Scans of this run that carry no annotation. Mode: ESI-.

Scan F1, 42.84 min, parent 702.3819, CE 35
685.4870=165
684.6010=69
641.5501=33
571.3681=59
527.4335=61
518.4339=999
474.2725=32
465.3577=70
421.3785=33
404.2620=119
297.2833=150
293.2242=74
279.1718=49
273.1251=198

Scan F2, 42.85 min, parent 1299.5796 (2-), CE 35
1979.4401=52
1278.3507=37
1154.4069=999

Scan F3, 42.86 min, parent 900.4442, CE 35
883.5231=76
882.4493=999
870.4824=402
864.5068=51
852.4045=92
672.4413=354
666.5148=120
654.4025=64
649.4247=409
642.4378=47
631.3578=277
575.3636=124
551.4788=141
438.3681=107
421.3635=50
403.3069=113
324.1903=73

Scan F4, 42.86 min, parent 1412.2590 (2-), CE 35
1927.8372=104
1926.7864=170
1908.8293=61
1844.9066=76
1843.8751=127
1825.9021=69
1774.9371=65
1773.8883=119
1397.4553=469
1395.3071=85
1394.6212=434
1391.4822=550
1388.6013=999
1382.4777=288
1380.0562=119
1379.3867=84
1376.6484=68
1339.1833=70
1150.8354=60
1150.1814=114
1141.3564=87
1094.6815=54
1014.4941=90
963.5695=79
962.5543=191
880.6044=81
879.6265=371
651.5697=105

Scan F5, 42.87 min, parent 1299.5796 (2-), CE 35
1278.3125=52
1154.7117=999

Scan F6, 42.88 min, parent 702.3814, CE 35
685.4753=172
684.4373=47
683.4092=34
641.5086=43
596.5098=37
571.2950=58
527.4064=60
518.3646=999
474.3992=39
465.3870=65
461.3423=37
421.3349=33
404.3016=114
343.1880=39
297.2798=186
293.2764=94
279.2042=34
273.1429=158

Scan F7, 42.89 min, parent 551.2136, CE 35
534.3936=81
275.1091=999

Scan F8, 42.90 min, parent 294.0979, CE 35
276.1097=850
250.1303=69
164.9671=299
127.9321=999

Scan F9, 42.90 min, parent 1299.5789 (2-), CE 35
1278.2542=44
1154.6768=999

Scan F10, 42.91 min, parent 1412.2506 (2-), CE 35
1992.4520=157
1927.7966=120
1926.8417=220
1844.9218=64
1843.9958=140
1826.8390=62
1825.9420=85
1774.9320=93
1773.8982=207
1397.7932=259
1397.1825=332
1395.3423=112
1394.5813=573
1391.4890=699
1388.4969=999
1385.7600=112
1382.4631=481
1379.6099=248
1376.0864=67
1150.3397=212
1141.4351=106
1014.5751=137
1002.5847=62
963.6787=71
962.5537=210
880.5807=98
879.5726=452
651.4382=209

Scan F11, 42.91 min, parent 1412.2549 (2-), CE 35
1969.9235=265
1927.8718=396
1926.7821=159
1844.9755=225
1843.8605=124
1774.9545=256
1773.9255=148
1398.0117=894
1397.3516=101
1395.3301=659
1394.6306=246
1391.8259=999
1389.4631=621
1388.7799=910
1385.9781=109
1383.4313=150
1382.7712=302
1379.9288=299
1376.8824=150
1371.2664=119
1150.4603=255
1077.9307=117
1014.5527=138
963.5818=229
962.5912=268
880.6406=285
879.6090=710
651.4685=198

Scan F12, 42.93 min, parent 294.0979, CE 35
276.0563=846
250.1940=73
165.1021=276
127.9282=999

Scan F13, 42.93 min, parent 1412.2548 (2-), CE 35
1927.9415=131
1926.8923=178
1844.9559=99
1843.8094=221
1825.8063=71
1774.8981=128
1773.9388=149
1397.8696=175
1397.2069=388
1395.2614=135
1394.5237=578
1391.6006=518
1388.4893=999
1385.6658=90
1382.4794=263
1379.8500=175
1379.1570=107
1376.5687=67
1339.2621=71
1150.2716=120
1141.5159=108
1086.0465=75
1014.4319=112
963.6061=80
962.5885=208
880.7184=81
879.6365=396
651.5682=150

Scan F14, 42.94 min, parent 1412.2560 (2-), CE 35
1927.9094=282
1926.7997=137
1845.0006=254
1843.9086=123
1827.9304=104
1826.8920=84
1774.9110=236
1773.9689=128
1397.9255=910
1395.7921=134
1394.9777=643
1392.2831=245
1391.6511=630
1389.3721=418
1388.7515=999
1385.9280=111
1382.9177=485
1379.9259=333
1374.2056=128
1330.8798=89
1150.5728=280
1077.4747=163
1014.6299=106
963.5891=161
962.6105=229
880.6366=245
879.6370=452
651.4479=166

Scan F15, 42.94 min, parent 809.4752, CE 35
765.4471=999
721.4683=76

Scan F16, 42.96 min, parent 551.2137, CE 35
534.4399=43
275.1060=999

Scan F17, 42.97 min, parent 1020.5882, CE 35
1003.5973=954
978.6396=999
847.5596=32
808.5345=435
791.5927=55
766.4427=57
587.4145=411
548.4957=35
531.4602=44
375.2794=189
357.2803=34

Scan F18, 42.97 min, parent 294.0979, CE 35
276.0692=892
250.2379=77
218.0206=39
165.0080=281
127.9463=999

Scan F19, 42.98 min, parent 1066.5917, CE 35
1047.8425=603
1036.7758=586
1035.2108=811
1022.6493=302
999.1826=999
966.5248=738
960.5070=167
916.5336=744
906.1117=864
855.2028=326
798.3944=140

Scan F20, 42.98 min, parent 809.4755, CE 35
765.4704=999
721.5707=79

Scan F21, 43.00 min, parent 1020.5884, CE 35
1003.5750=916
978.6504=999
808.5040=421
791.4120=66
766.6161=72
587.4819=354
548.2985=39
531.3612=36
375.2486=203

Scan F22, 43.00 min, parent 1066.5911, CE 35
1049.7380=315
1048.6274=158
1043.7899=281
1024.5719=216
1022.6206=265
1021.3751=350
976.2950=388
951.1414=160
948.5464=289
920.4767=318
907.1552=143
905.9467=999
837.6816=197
799.3772=157

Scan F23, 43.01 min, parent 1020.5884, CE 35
1004.6244=588
1003.5997=925
979.5955=650
978.6431=999
847.5786=32
809.5510=207
808.5626=474
792.4960=33
791.5560=53
766.5774=67
588.4292=148
587.4426=445
569.4592=42
548.4320=34
531.4156=37
376.2983=38
375.2725=236
357.2484=44

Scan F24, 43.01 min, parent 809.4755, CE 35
765.4407=999
721.5061=78

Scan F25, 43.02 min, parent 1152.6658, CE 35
1137.5999=505
1134.6018=420
1122.7152=237
1117.3678=382
1108.1248=832
1106.7698=309
1092.3721=315
1090.7268=169
1067.6636=213
1062.6366=155
1053.1892=999
1013.3943=550
905.9106=189
849.6155=213
847.2346=140
839.8970=115
738.6040=213
723.3578=553

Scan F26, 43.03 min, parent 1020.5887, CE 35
1003.5703=999
978.7312=972
978.1165=79
808.4729=412
791.5699=81
783.4500=32
766.5329=59
587.4935=378
548.4532=48
375.2958=191

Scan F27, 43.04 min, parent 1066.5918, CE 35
1048.6829=999
1022.2056=177
978.7211=309
966.4181=528
906.1228=456
760.6875=390

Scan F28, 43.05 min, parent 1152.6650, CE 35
1135.7422=431
1108.8401=259
1107.6979=189
1090.6007=230
1069.8073=354
1064.1277=481
1062.5656=160
1053.3984=719
998.7917=999
997.6785=579
958.4445=468
949.5220=243
817.9407=737
437.7416=174
436.1883=215

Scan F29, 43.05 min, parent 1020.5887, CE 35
1004.5886=741
1003.5768=838
979.6169=679
978.6750=999
809.5908=232
808.5227=430
792.4417=35
791.4944=53
766.7963=48
588.5187=145
587.4315=457
548.3855=35
531.4620=50
376.3654=37
375.2446=220
357.2431=38

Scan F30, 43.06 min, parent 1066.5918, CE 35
1050.8346=158
1047.8723=497
1025.6055=229
1005.6943=891
921.4652=674
907.2468=999
905.6812=467
876.4652=744

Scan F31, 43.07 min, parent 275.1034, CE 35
231.1104=125
146.9549=120
126.9151=999
108.8597=111

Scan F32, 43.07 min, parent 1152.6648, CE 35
1137.2323=999
1134.5557=305
1133.7578=153
1108.6292=595
1107.5490=275
1090.3573=280
1023.4551=163
1022.0048=173
984.5519=824
811.7536=144
809.4183=152
738.3873=270
673.4544=190

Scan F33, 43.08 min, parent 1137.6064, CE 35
1119.6357=112
1075.5934=41
1000.7690=60
982.6211=549
938.3828=46
925.5891=121
886.5699=192
876.4390=131
869.4142=50
868.3510=121
790.5782=37
789.5474=101
780.3733=58
772.3892=142
762.5471=999
683.5281=47
665.4400=48
635.3447=85
618.4134=58
607.3571=237
600.2671=49
518.4435=641
511.5044=65
493.3384=46
488.4148=72
414.4347=68
397.3517=31
364.2594=79

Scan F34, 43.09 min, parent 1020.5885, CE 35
1004.6752=796
1003.6111=930
979.6377=907
978.6233=999
809.5358=260
808.5150=468
792.6538=50
791.4482=68
766.5933=55
588.4481=198
587.4728=515
569.3979=46
548.4248=63
531.4674=62
376.3806=59
375.2888=309
357.4019=71

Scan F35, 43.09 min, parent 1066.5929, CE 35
1049.3767=999
1023.5283=922
1022.5566=752
1005.2183=204
967.5674=250
912.5337=491
859.9318=417
769.2195=702
702.0413=481

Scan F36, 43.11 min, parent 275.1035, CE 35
231.1242=131
146.9725=118
127.0195=999
108.9006=122

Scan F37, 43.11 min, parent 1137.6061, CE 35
1119.6232=91
1075.5845=62
1000.5964=50
982.5017=514
969.6121=35
938.5867=46
925.6112=101
886.5804=165
876.5770=95
869.4752=48
868.5487=73
832.4569=66
789.4016=162
780.5484=47
772.5500=126
762.5568=999
683.4448=41
635.3481=87
618.4264=41
607.4409=165
600.4354=72
518.4343=462
511.4679=60
493.3254=75
488.3466=60
474.4309=32
414.3844=57
364.3855=62

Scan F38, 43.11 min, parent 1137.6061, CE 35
1120.6091=47
1119.5413=102
1075.5315=36
1000.6602=62
983.4457=260
982.5010=426
926.5889=33
925.4808=107
887.5480=51
886.5394=165
876.5920=54
869.5654=37
868.5538=87
790.3026=91
789.4894=118
780.4274=89
772.3738=110
763.4757=265
762.4550=999
635.4517=70
608.3169=35
607.3865=159
600.4213=50
519.3190=99
518.3438=584
511.4131=58
493.2401=47
364.2727=58

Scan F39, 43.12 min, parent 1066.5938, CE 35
1049.7126=651
1036.8906=127
1023.7151=432
960.4565=716
935.5898=236
921.4031=999
907.1636=460
811.0894=267
616.5574=170
447.3795=88

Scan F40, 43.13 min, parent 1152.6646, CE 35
1136.6190=423
1135.5216=449
1110.3376=405
1109.4601=566
1093.6747=328
1021.5730=349
905.6865=379
896.9204=999
848.3590=568
664.6229=376
553.0322=387

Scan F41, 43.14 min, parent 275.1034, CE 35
231.1696=111
147.0051=112
126.9090=999
109.0119=113

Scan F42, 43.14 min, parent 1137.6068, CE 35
1119.6437=176
1075.5853=99
1031.7800=36
1000.6367=77
982.5557=441
938.5458=68
925.5499=202
886.6117=179
876.6576=64
869.7008=42
868.5762=87
789.3899=132
780.4388=70
772.4484=120
762.4874=999
683.4872=41
635.4536=81
607.4995=190
600.4790=64
518.5095=641
517.8951=43
511.5850=68
493.2359=31
488.5022=79
414.3714=38
364.3759=73

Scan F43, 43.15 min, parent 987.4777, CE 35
970.5216=48
969.4595=999
957.5586=742
951.4409=76
939.4913=150
759.4160=341
753.4490=45
741.3430=43
735.4956=59
729.4161=84
666.4250=137
662.3915=78
649.4747=344
631.4260=183
551.4735=106
548.2634=40
438.2169=47
421.2397=46
403.3801=32
337.2492=40
324.2350=43

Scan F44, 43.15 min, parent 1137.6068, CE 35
1120.5054=74
1119.6294=76
1076.5641=46
983.6324=195
982.5503=508
926.4918=72
925.5139=124
887.5261=87
886.4851=121
876.4470=69
869.5597=70
868.3856=93
790.4921=72
789.5232=88
772.5389=142
763.5867=375
762.4438=999
635.5374=75
607.4006=153
600.4719=89
519.4378=98
518.4268=614
512.3553=45
511.0216=51
493.3697=73
488.3786=50
382.2467=51
364.2643=43

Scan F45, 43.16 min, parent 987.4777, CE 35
971.5420=41
970.4724=519
969.4866=999
958.5220=312
957.5249=708
952.5471=37
951.4236=50
940.5079=82
939.4823=89
760.4861=120
759.4076=367
753.4570=66
741.4031=53
735.4391=74
729.4368=77
667.4814=38
666.4640=134
663.4321=40
662.4492=92
650.4285=108
649.4116=321
632.3917=86
631.4215=208
551.4476=133
548.3441=76
438.3241=51
337.2055=62
324.3387=56

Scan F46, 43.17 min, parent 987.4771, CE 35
970.5294=94
969.4572=999
957.5778=841
951.5352=54
939.4790=143
925.5464=42
759.4106=298
753.5719=52
741.4026=53
735.3629=55
729.4715=95
666.4049=148
662.3465=82
649.4998=265
632.4084=30
631.4197=191
551.4282=97
548.3253=42
438.3229=51
421.2833=41
337.3281=58
324.1628=47

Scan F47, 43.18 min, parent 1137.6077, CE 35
1120.5210=76
1119.6732=116
1075.5210=80
1000.5911=54
983.5569=279
982.4996=541
926.5508=62
925.5718=126
887.5393=83
886.4237=185
876.6322=74
869.6135=115
868.4359=104
790.5465=87
789.3695=167
772.4290=121
763.4730=317
762.5050=999
635.3897=53
608.5219=65
607.3374=253
600.3354=73
519.4413=101
518.3602=601
511.3821=80
488.4011=72
414.3261=53
364.3117=118

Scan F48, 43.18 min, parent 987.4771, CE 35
970.5012=471
969.4272=999
958.5436=319
957.5603=681
952.5105=55
951.5034=56
940.5457=72
939.5264=100
891.6572=33
760.5065=98
759.4426=411
753.3765=64
741.4487=57
735.4372=65
729.4291=74
667.5249=49
666.4281=151
662.3767=105
650.5039=106
649.3757=336
632.3883=78
631.4399=218
551.3795=135
548.2999=70
438.3456=45
421.2673=43
337.0964=40
324.3104=48

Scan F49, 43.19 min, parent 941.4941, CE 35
924.5424=114
923.5223=999
906.4595=47
468.3539=170
454.3192=40

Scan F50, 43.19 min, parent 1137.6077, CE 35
1121.5641=65
1120.5715=172
1117.4431=65
1076.4705=88
1001.7421=104
984.5298=246
983.5264=776
982.6620=74
926.7091=163
887.6572=117
877.3049=88
870.6309=88
869.5789=126
791.6584=101
790.4717=124
789.6584=133
773.4202=84
772.3551=87
764.5292=241
763.4709=999
762.5686=734
619.6007=64
608.4498=172
607.4050=133
519.3610=367
518.3768=477
511.4774=114
415.3317=66

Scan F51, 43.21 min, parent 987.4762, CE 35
970.4658=61
969.4569=999
957.5892=791
951.5255=86
939.4683=108
759.3829=353
753.5072=52
741.3871=49
735.5585=82
729.3450=76
666.4885=134
662.4368=95
649.5313=241
648.9277=37
632.4475=40
631.3717=189
551.3755=131
548.3743=36
438.4155=61
421.1828=39
337.1682=44
324.0992=53
307.2561=31

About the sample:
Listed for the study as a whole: food metagenome, blank sample
Mass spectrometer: LTQ-FT (Thermo Fisher Scientific)
This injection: organism: food metagenome; food: Cheese (Parmesan)
Project: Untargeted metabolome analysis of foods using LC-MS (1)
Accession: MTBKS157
